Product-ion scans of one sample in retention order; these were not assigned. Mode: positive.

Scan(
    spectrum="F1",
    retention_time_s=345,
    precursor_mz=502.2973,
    ms2=[(122.0277, 1459), (125.0728, 707), (133.1021, 729), (143.0859, 952), (145.0655, 737), (145.1047, 614), (160.0404, 707), (163.1117, 845), (173.1364, 699), (187.1501, 760), (189.1286, 684), (239.1823, 599), (333.0929, 791), (363.2732, 707), (364.2715, 614), (381.2792, 1544), (382.2760, 599), (413.2512, 975), (488.3146, 599), (500.3210, 591), (500.3596, 837), (502.2968, 10000)]
)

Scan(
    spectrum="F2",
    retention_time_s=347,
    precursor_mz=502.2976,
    ms2=[(95.0852, 933), (116.0731, 740), (122.0298, 933), (126.0220, 1365), (145.0706, 1047), (160.0437, 1433), (161.0954, 2014), (161.1354, 682), (173.0961, 990), (175.1499, 682), (185.1342, 717), (201.1338, 899), (213.1672, 807), (225.1279, 706), (381.2822, 1957), (413.2416, 2115), (414.2570, 785), (464.2834, 706), (483.3209, 967), (500.2665, 978), (500.3094, 807), (502.2952, 10000)]
)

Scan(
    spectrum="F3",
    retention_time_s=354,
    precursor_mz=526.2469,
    ms2=[(123.1170, 474), (126.0219, 707), (154.0633, 386), (160.0440, 880), (161.0943, 411), (182.0568, 328), (197.0813, 10000), (198.0857, 617), (231.1024, 717), (235.0988, 471), (237.1131, 823), (263.1302, 519), (276.1239, 1050), (279.2351, 599), (316.1563, 547), (330.1738, 328), (342.1728, 431), (383.2235, 351), (401.2358, 579), (506.3185, 474), (508.2449, 334), (526.2486, 2537)]
)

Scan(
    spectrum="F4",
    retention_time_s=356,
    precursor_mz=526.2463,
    ms2=[(123.1155, 341), (126.0222, 837), (160.0453, 382), (197.0811, 10000), (198.0850, 1016), (217.1595, 303), (235.0998, 374), (237.1116, 884), (263.1293, 548), (276.1297, 817), (330.1738, 420), (342.1715, 332), (401.2319, 792), (506.3275, 442), (508.2356, 636), (526.2465, 3950)]
)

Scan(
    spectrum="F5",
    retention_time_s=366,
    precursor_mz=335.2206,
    ms2=[(90.0534, 871), (98.0622, 1171), (114.0517, 871), (126.0214, 871), (160.0367, 1982), (161.0897, 901), (198.2256, 1142), (228.1007, 901), (245.1935, 2312), (250.2578, 961), (252.1200, 901), (261.1021, 1352), (263.3039, 991), (270.2003, 901), (275.2935, 1081), (307.2603, 991), (316.2280, 2373), (316.2836, 2373), (317.2189, 3635), (326.1420, 991), (333.1850, 1171), (335.2163, 10000)]
)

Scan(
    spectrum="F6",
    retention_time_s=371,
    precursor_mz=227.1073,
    ms2=[(84.0788, 635), (94.1015, 862), (97.0288, 499), (121.0648, 590), (135.9461, 408), (145.0973, 385), (146.0696, 431), (149.0618, 862), (155.9949, 522), (163.1109, 1043), (165.0682, 1542), (170.1929, 499), (173.0269, 567), (178.0802, 1088), (185.1015, 816), (194.0725, 476), (196.0840, 567), (199.1153, 476), (209.1864, 408), (220.0029, 635), (224.0583, 499), (227.1066, 10000)]
)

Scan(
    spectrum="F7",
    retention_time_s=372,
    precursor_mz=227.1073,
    ms2=[(114.0443, 713), (117.0686, 641), (120.0789, 594), (123.0429, 689), (134.0339, 665), (141.0120, 546), (143.9595, 831), (152.0629, 1164), (163.1097, 689), (165.0723, 546), (167.0860, 974), (170.0662, 546), (177.0696, 1306), (182.0685, 1354), (182.9732, 499), (183.0839, 903), (185.0931, 974), (196.0371, 499), (196.0879, 1164), (216.1178, 499), (218.1835, 546), (227.1091, 10000)]
)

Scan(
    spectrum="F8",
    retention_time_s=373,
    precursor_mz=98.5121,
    ms2=[(77.9999, 3164), (86.0089, 1898), (87.0044, 10000), (88.0028, 981), (95.0103, 854), (96.0090, 6616), (96.0570, 949)]
)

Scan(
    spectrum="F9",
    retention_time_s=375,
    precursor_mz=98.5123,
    ms2=[(77.0016, 2360), (87.0042, 8804), (87.1133, 1162), (87.9987, 880), (88.9322, 810), (96.0095, 10000)]
)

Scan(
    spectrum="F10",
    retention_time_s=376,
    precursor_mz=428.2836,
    ms2=[(81.0686, 1116), (95.0857, 1155), (109.0999, 530), (123.1179, 498), (137.1292, 1140), (148.0019, 443), (148.0620, 1550), (173.0619, 482), (209.1485, 617), (223.1672, 467), (261.2227, 411), (273.1852, 419), (279.2320, 10000), (280.2348, 1108), (297.6840, 411), (347.2547, 854), (410.2360, 609), (412.2468, 435), (413.3067, 577), (426.1909, 482), (426.2510, 1748), (426.3214, 1257)]
)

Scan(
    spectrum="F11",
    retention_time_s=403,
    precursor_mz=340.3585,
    ms2=[(80.0474, 200), (81.0624, 211), (93.0687, 183), (114.0356, 172), (114.0552, 286), (121.1039, 172), (161.0891, 206), (173.1185, 166), (175.0070, 189), (200.2036, 292), (211.1507, 166), (217.0955, 234), (238.1025, 263), (275.1364, 183), (279.2368, 211), (280.1522, 206), (281.2055, 194), (315.1673, 189), (330.1692, 183), (338.2311, 292), (338.3424, 166), (340.3584, 10000)]
)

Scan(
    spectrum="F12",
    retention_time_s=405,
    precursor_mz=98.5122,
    ms2=[(87.0040, 4802), (96.0097, 10000), (97.0117, 1224)]
)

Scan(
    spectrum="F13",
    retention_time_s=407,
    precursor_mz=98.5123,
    ms2=[(87.0031, 10000), (96.0099, 9058)]
)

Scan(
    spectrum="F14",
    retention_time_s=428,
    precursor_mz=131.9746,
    ms2=[(86.0966, 10000), (87.0980, 576), (90.0531, 1073), (107.9547, 497), (108.9594, 654), (113.9619, 2095), (114.0688, 654), (121.9630, 524), (131.9768, 2173)]
)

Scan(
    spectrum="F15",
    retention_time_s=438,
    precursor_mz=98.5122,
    ms2=[(83.5014, 726), (87.0044, 5054), (87.5057, 321), (90.9434, 540), (92.3654, 439), (96.0099, 3767), (96.5112, 963), (98.5128, 10000)]
)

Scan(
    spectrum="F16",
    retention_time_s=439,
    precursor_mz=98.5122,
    ms2=[(77.9957, 897), (87.0051, 10000), (90.9471, 797), (95.0122, 1163), (96.0108, 3655)]
)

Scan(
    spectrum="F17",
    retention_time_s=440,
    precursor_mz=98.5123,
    ms2=[(77.9995, 903), (87.0050, 10000), (90.9463, 535), (96.0077, 2944), (96.0211, 1371), (97.0012, 769)]
)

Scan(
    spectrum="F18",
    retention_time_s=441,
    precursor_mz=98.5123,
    ms2=[(87.0045, 7651), (95.0125, 700), (96.0098, 10000)]
)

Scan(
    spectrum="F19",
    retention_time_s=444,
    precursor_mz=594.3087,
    ms2=[(93.0697, 321), (109.0989, 317), (126.0227, 629), (135.1166, 535), (145.1026, 334), (169.0863, 317), (182.0641, 330), (197.0810, 10000), (198.0853, 1129), (231.0999, 388), (235.0988, 577), (237.1119, 885), (263.1269, 583), (276.1294, 465), (316.1575, 478), (398.2356, 308), (576.2990, 522), (591.3886, 587), (592.3451, 404), (594.3121, 4087)]
)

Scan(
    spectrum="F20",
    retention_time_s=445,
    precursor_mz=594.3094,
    ms2=[(109.1018, 389), (126.0223, 1018), (133.1003, 521), (154.0638, 534), (169.0852, 314), (197.0815, 10000), (198.0835, 1353), (231.1003, 372), (237.1143, 931), (263.1295, 815), (276.1271, 579), (277.1325, 410), (316.1604, 310), (398.2335, 534), (410.2406, 401), (576.3028, 327), (591.3870, 339), (592.3783, 414), (594.3117, 3997)]
)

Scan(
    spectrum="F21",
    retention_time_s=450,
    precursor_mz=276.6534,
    ms2=[(81.0705, 8940), (83.0845, 5884), (86.0684, 3882), (93.0729, 3530), (95.0858, 6353), (107.0863, 3765), (111.1189, 5293), (117.9487, 3530), (118.9214, 4941), (137.1290, 4470), (150.0405, 4353), (170.9132, 3882), (188.9295, 5293), (196.9336, 5767), (206.9371, 6821), (210.9735, 3647), (213.9606, 7412), (214.9404, 4236), (239.2354, 3530), (255.9994, 9766), (269.9839, 9058), (274.0129, 10000)]
)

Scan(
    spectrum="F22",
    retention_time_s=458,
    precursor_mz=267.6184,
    ms2=[(81.0678, 3489), (93.0721, 2080), (98.0608, 1879), (98.1031, 1946), (104.1058, 2281), (149.1242, 2013), (150.1396, 2013), (167.0289, 1879), (170.9179, 6377), (184.0694, 3423), (188.9291, 4229), (189.9237, 2281), (190.9279, 2013), (195.9274, 1879), (195.9491, 3826), (197.0841, 2013), (211.9396, 3088), (213.9600, 10000), (215.1785, 1879), (233.9715, 1946), (243.9195, 2013), (244.9519, 1879)]
)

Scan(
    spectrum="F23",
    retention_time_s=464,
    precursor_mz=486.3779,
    ms2=[(155.0094, 637), (184.0716, 369), (313.2731, 10000), (314.2762, 2279), (315.2525, 552), (315.2816, 353), (353.2672, 337), (393.2367, 359), (449.2662, 627), (450.2695, 334), (467.2751, 834), (483.3628, 696), (484.3150, 301), (484.3625, 615), (486.3783, 6807)]
)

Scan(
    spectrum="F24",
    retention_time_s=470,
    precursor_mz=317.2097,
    ms2=[(83.0870, 541), (95.0864, 451), (121.1060, 776), (129.0997, 541), (145.1017, 812), (151.0582, 451), (161.0947, 541), (185.2098, 451), (191.0848, 523), (201.1398, 541), (212.9285, 505), (234.1629, 596), (251.2284, 650), (260.1440, 560), (265.0725, 505), (266.9783, 469), (267.0821, 523), (275.1091, 541), (288.1921, 614), (296.1226, 451), (300.2802, 1119), (317.2079, 10000)]
)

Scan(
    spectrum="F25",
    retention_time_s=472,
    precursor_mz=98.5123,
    ms2=[(87.0041, 10000), (96.0098, 8062)]
)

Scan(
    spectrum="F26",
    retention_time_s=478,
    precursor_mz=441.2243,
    ms2=[(82.0766, 171), (121.0994, 256), (131.0843, 153), (133.0982, 269), (144.1069, 153), (145.0495, 233), (147.1149, 251), (158.0944, 247), (161.1355, 202), (163.1447, 153), (167.1724, 175), (172.0608, 287), (260.2147, 193), (266.2861, 265), (313.1723, 283), (394.0507, 175), (394.2812, 184), (421.2940, 162), (438.2953, 162), (438.3562, 301), (439.2997, 260), (441.2236, 10000)]
)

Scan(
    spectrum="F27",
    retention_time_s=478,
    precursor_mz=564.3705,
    ms2=[(75.0253, 1241), (119.0833, 1331), (121.1009, 1331), (126.0223, 1841), (143.0844, 1730), (159.1150, 1552), (163.1507, 1287), (175.1511, 1863), (187.1498, 1486), (227.1797, 1619), (245.1878, 2040), (334.2066, 1353), (367.3401, 1331), (369.3497, 1464), (385.3560, 1774), (545.3764, 1353), (546.3713, 3259), (547.3616, 1375), (561.3704, 1996), (562.2499, 1396), (562.3851, 1464), (564.3677, 10000)]
)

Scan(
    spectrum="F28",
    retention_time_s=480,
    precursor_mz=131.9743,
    ms2=[(86.0970, 10000), (90.9529, 1332), (113.9652, 510), (131.9744, 2267)]
)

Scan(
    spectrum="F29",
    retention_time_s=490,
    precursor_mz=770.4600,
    ms2=[(125.0596, 1010), (137.0600, 1418), (145.0616, 2961), (175.1097, 928), (203.0506, 1050), (274.1057, 1582), (276.1243, 818), (309.0959, 818), (399.3638, 791), (445.3648, 1814), (446.3685, 1637), (461.3453, 1487), (477.3389, 1473), (503.3538, 1896), (520.3782, 2632), (623.4067, 4229), (624.4119, 1801), (677.4111, 1692), (752.4503, 9863), (753.4537, 4475), (754.4542, 1132), (770.4610, 10000)]
)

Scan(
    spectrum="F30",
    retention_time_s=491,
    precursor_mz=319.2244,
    ms2=[(104.1092, 695), (127.1107, 648), (131.9789, 602), (133.1002, 856), (145.0933, 787), (160.0395, 648), (171.1696, 671), (178.1187, 741), (185.1319, 695), (188.9286, 579), (192.1467, 555), (201.1324, 602), (202.1237, 648), (226.2587, 671), (255.2071, 602), (264.9346, 695), (275.1935, 671), (276.2173, 625), (289.2163, 671), (296.6859, 602), (317.2079, 1273), (319.2267, 10000)]
)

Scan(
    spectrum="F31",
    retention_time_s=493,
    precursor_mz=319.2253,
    ms2=[(109.0983, 1266), (116.0693, 1135), (139.9929, 1092), (141.1034, 1135), (146.9975, 1048), (174.0611, 1442), (189.1222, 1528), (210.0854, 1005), (211.1123, 1179), (224.1210, 1179), (232.9991, 1092), (237.1134, 1092), (267.2014, 961), (277.0883, 1092), (279.0958, 1048), (297.1855, 917), (300.1337, 961), (302.6815, 961), (303.2259, 1703), (317.1172, 1092), (317.2045, 3799), (319.2277, 10000)]
)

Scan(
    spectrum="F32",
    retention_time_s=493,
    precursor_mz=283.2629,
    ms2=[(81.0696, 3570), (82.0744, 4572), (85.1007, 3570), (95.0478, 3429), (104.1114, 6143), (115.1154, 3715), (118.9178, 5715), (136.9314, 5856), (147.1164, 3857), (149.1356, 3857), (165.0916, 5142), (172.9499, 4144), (181.1571, 5142), (209.1963, 4858), (228.2064, 4430), (247.2427, 5000), (263.2424, 3999), (264.2438, 3570), (267.1509, 3715), (279.1538, 4285), (281.1806, 4144), (281.2150, 10000)]
)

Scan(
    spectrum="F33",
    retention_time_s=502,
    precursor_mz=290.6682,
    ms2=[(109.1033, 4905), (133.1015, 4529), (141.1671, 4529), (168.0579, 5093), (170.9072, 4529), (173.0982, 5283), (188.0762, 5283), (192.9855, 4529), (206.9296, 10000), (208.9313, 4717), (213.9562, 5850), (230.1648, 5283), (231.9624, 8491), (244.9548, 5093), (245.9507, 5474), (251.1765, 4717), (256.0115, 9058), (261.1346, 4717), (268.1723, 4529), (275.1066, 5474), (277.6919, 5093), (287.9973, 7734)]
)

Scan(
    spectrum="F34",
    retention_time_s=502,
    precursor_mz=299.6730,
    ms2=[(84.0546, 1417), (95.0846, 2000), (123.1191, 2125), (124.9864, 1542), (135.1116, 2208), (136.9290, 1625), (137.1358, 1500), (167.0332, 1542), (184.0721, 1917), (184.1369, 1292), (194.1668, 1417), (240.0854, 1459), (246.9912, 1917), (251.1545, 1417), (260.1294, 1333), (264.2437, 2000), (270.1490, 1625), (280.2390, 1750), (282.1655, 1792), (290.8436, 1583), (291.1734, 3333), (299.6742, 10000)]
)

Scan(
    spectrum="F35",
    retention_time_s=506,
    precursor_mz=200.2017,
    ms2=[(97.0964, 790), (117.9326, 756), (131.0014, 859), (132.9610, 619), (134.9744, 790), (135.9485, 825), (137.9510, 550), (146.9621, 584), (153.9552, 619), (155.1290, 721), (158.9592, 2817), (159.9460, 1100), (167.0189, 928), (181.9691, 790), (194.9753, 653), (200.1992, 10000)]
)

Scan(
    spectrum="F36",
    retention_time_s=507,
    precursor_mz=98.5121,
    ms2=[(77.0018, 970), (86.0076, 609), (87.0044, 6797), (96.0107, 10000), (96.1062, 339)]
)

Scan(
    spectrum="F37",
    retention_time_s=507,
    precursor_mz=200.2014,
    ms2=[(114.9717, 1456), (116.8963, 472), (119.0792, 1417), (131.0016, 945), (145.0993, 984), (148.9864, 945), (155.1103, 591), (157.9723, 1260), (158.9630, 2284), (174.9826, 1063), (176.9681, 3188), (177.9604, 827), (181.1618, 1221), (200.1990, 10000)]
)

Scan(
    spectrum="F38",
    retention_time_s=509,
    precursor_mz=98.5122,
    ms2=[(77.9985, 308), (87.0035, 10000), (95.0084, 519), (96.0090, 8491)]
)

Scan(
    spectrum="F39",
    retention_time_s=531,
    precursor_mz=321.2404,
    ms2=[(84.0803, 917), (99.0747, 795), (107.0504, 795), (118.0725, 703), (122.0679, 795), (123.1143, 826), (129.0571, 1009), (132.0893, 948), (151.1138, 1132), (175.1484, 887), (181.1361, 734), (186.2130, 765), (192.0089, 1009), (200.0438, 795), (201.1436, 856), (220.1911, 917), (253.1046, 703), (276.1964, 703), (292.2126, 1132), (305.1262, 734), (319.2296, 2202), (321.2380, 10000)]
)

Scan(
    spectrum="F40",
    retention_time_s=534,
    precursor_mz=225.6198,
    ms2=[(81.0686, 961), (83.0891, 537), (95.0855, 814), (109.0998, 945), (123.1211, 977), (129.9600, 554), (134.9738, 863), (135.1143, 765), (150.1320, 570), (152.1570, 586), (161.1351, 994), (162.9903, 619), (164.9458, 554), (164.9843, 10000), (165.9835, 814), (174.9736, 537), (175.1544, 700), (182.9769, 619), (196.0963, 1221), (204.1033, 700), (205.1083, 8662), (206.1295, 603)]
)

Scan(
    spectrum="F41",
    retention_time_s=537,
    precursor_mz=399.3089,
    ms2=[(113.1351, 134), (115.0592, 185), (121.1040, 130), (131.0837, 357), (133.1029, 206), (155.0078, 144), (173.0976, 192), (201.1685, 203), (205.1614, 189), (221.0528, 168), (243.2103, 165), (243.8086, 113), (261.1894, 106), (261.2215, 2015), (262.2256, 271), (269.1968, 110), (318.1787, 110), (329.2441, 106), (352.6689, 117), (370.2443, 117), (397.3058, 889), (399.3066, 10000)]
)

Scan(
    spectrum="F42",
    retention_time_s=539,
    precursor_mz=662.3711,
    ms2=[(126.0199, 1073), (169.0877, 624), (182.0600, 624), (197.0810, 10000), (198.0860, 1703), (201.1644, 618), (235.1002, 430), (237.1119, 1357), (264.1266, 388), (276.1253, 612), (305.1780, 503), (399.2586, 703), (410.2327, 388), (412.2515, 449), (452.2839, 454), (478.3051, 418), (645.3581, 667), (659.3987, 539), (659.4668, 394), (659.5085, 697), (660.4268, 570), (662.3688, 4133)]
)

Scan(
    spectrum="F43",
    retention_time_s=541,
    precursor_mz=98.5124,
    ms2=[(87.0041, 10000), (90.0064, 996), (95.0098, 1107), (96.0101, 8672)]
)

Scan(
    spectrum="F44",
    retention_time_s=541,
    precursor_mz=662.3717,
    ms2=[(119.0842, 454), (123.1161, 739), (126.0221, 846), (151.1136, 448), (182.0618, 688), (191.0729, 543), (197.0813, 10000), (198.0851, 1174), (205.1575, 366), (211.0919, 366), (212.0961, 467), (213.1675, 499), (221.0806, 461), (231.0966, 916), (237.1118, 720), (263.1299, 701), (264.1261, 373), (276.1298, 429), (316.1546, 423), (466.2967, 695), (644.3508, 644), (662.3701, 3516)]
)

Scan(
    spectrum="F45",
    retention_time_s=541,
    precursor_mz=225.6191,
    ms2=[(79.0557, 921), (81.0612, 921), (81.0751, 921), (83.0842, 877), (93.0725, 811), (95.0831, 1952), (97.9675, 636), (116.9669, 1162), (139.9950, 768), (146.9710, 921), (147.1184, 680), (149.0503, 746), (156.9662, 702), (159.9723, 1294), (162.9923, 1996), (163.1512, 811), (164.9849, 10000), (201.0247, 702), (204.1107, 1316), (205.1063, 2720), (215.0368, 702), (221.1550, 789)]
)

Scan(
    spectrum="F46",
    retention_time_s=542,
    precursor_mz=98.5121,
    ms2=[(87.0038, 10000), (90.9473, 828), (96.0088, 5825)]
)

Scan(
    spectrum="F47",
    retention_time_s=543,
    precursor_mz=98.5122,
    ms2=[(82.9956, 1256), (86.0055, 583), (87.0043, 5469), (95.0090, 2690), (96.0098, 10000)]
)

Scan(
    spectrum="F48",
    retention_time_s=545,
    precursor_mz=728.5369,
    ms2=[(149.0139, 488), (197.1209, 914), (206.1251, 508), (263.2392, 410), (319.1965, 959), (320.1968, 398), (337.2057, 2410), (355.2135, 817), (374.2580, 10000), (374.7603, 2771), (375.2282, 390), (375.2647, 1492), (375.7605, 333), (377.2664, 8926), (378.2708, 1357), (393.2325, 317), (551.3962, 5630), (551.8979, 3711), (552.4034, 959), (553.8995, 317), (725.4210, 345), (725.4649, 341)]
)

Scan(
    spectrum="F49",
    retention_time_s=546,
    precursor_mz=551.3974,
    ms2=[(131.0023, 925), (133.1058, 509), (148.0042, 407), (149.0095, 772), (184.0731, 662), (197.1225, 483), (206.1276, 967), (219.1797, 594), (243.1472, 1637), (337.2047, 3181), (356.1270, 407), (374.2566, 10000), (374.7195, 458), (374.7576, 4639), (375.2614, 992), (375.7674, 441), (530.3687, 662), (531.3688, 704), (533.3928, 475), (548.3695, 865), (549.3706, 1171), (549.4197, 500)]
)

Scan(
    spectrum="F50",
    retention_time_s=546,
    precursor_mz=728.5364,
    ms2=[(131.0060, 396), (149.0079, 338), (243.1447, 616), (263.2333, 352), (337.2068, 1680), (337.2720, 330), (371.2171, 352), (374.2579, 10000), (374.7588, 3896), (375.2652, 917), (375.7683, 396), (376.2443, 528), (377.2659, 7529), (378.2679, 719), (551.3936, 5566), (551.9013, 4292), (552.4054, 1232), (552.8990, 521), (652.5063, 367), (725.4222, 558), (725.4788, 403), (726.4633, 403)]
)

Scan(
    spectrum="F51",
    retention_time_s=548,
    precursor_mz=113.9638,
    ms2=[(90.9474, 3901), (96.0832, 665), (100.9269, 636), (100.9422, 1445), (113.9649, 10000)]
)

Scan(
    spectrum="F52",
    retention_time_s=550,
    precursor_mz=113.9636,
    ms2=[(90.9481, 9312), (108.9578, 1621), (113.9650, 10000)]
)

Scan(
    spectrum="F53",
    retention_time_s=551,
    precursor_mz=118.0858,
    ms2=[(118.0305, 432), (118.0493, 1221), (118.0629, 1119), (118.0851, 10000)]
)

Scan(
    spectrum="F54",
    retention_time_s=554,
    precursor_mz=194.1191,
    ms2=[(120.0810, 516), (135.0441, 1848), (171.9877, 815), (194.1174, 10000)]
)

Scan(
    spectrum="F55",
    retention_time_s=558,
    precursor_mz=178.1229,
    ms2=[(176.5615, 728), (178.1247, 10000)]
)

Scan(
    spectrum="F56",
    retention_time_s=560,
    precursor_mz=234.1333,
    ms2=[(109.1010, 478), (113.9560, 956), (117.9645, 684), (131.9740, 684), (146.9765, 524), (149.0156, 501), (151.1485, 456), (155.9774, 1412), (157.1577, 547), (161.0686, 524), (164.9874, 3782), (167.0259, 456), (174.0875, 547), (174.9912, 524), (178.9631, 569), (183.0337, 501), (185.9846, 775), (186.0022, 547), (187.0033, 547), (188.0000, 10000), (189.0035, 1048), (211.0045, 592)]
)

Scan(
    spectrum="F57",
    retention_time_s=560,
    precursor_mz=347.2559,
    ms2=[(81.0681, 668), (112.0291, 722), (121.1043, 433), (162.9912, 217), (164.9777, 343), (195.1397, 433), (216.0776, 325), (216.1411, 596), (217.1381, 541), (217.1634, 704), (222.0930, 487), (274.0326, 379), (309.2482, 415), (313.2093, 451), (313.2742, 307), (325.6974, 668), (327.2532, 361), (331.2148, 1390), (332.2146, 271), (345.0876, 361), (345.2447, 451), (347.2565, 10000)]
)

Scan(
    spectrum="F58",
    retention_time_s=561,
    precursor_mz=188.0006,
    ms2=[(102.9457, 703), (113.9664, 803), (116.9649, 903), (128.9650, 736), (132.0793, 836), (134.9776, 535), (141.0044, 635), (144.0670, 870), (146.9723, 1137), (164.9841, 10000), (165.9928, 1271), (182.9599, 970), (187.9976, 2040)]
)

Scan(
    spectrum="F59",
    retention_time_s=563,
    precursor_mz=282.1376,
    ms2=[(81.0663, 657), (133.8643, 584), (181.0813, 779), (181.1655, 851), (195.0822, 949), (200.0849, 974), (207.0928, 1265), (208.0901, 681), (222.1100, 1947), (229.1218, 2433), (231.1205, 1168), (234.1157, 632), (238.1287, 779), (238.1526, 632), (241.1257, 3188), (242.1290, 851), (243.1220, 2676), (252.1249, 10000), (253.1269, 730), (261.1367, 754), (264.1292, 5083), (282.1347, 6958)]
)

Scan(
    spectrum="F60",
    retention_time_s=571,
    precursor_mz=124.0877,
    ms2=[(78.0285, 871), (102.9482, 767), (113.9649, 732), (124.0873, 10000)]
)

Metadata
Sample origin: Mus musculus
Acquired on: maXis
Preparation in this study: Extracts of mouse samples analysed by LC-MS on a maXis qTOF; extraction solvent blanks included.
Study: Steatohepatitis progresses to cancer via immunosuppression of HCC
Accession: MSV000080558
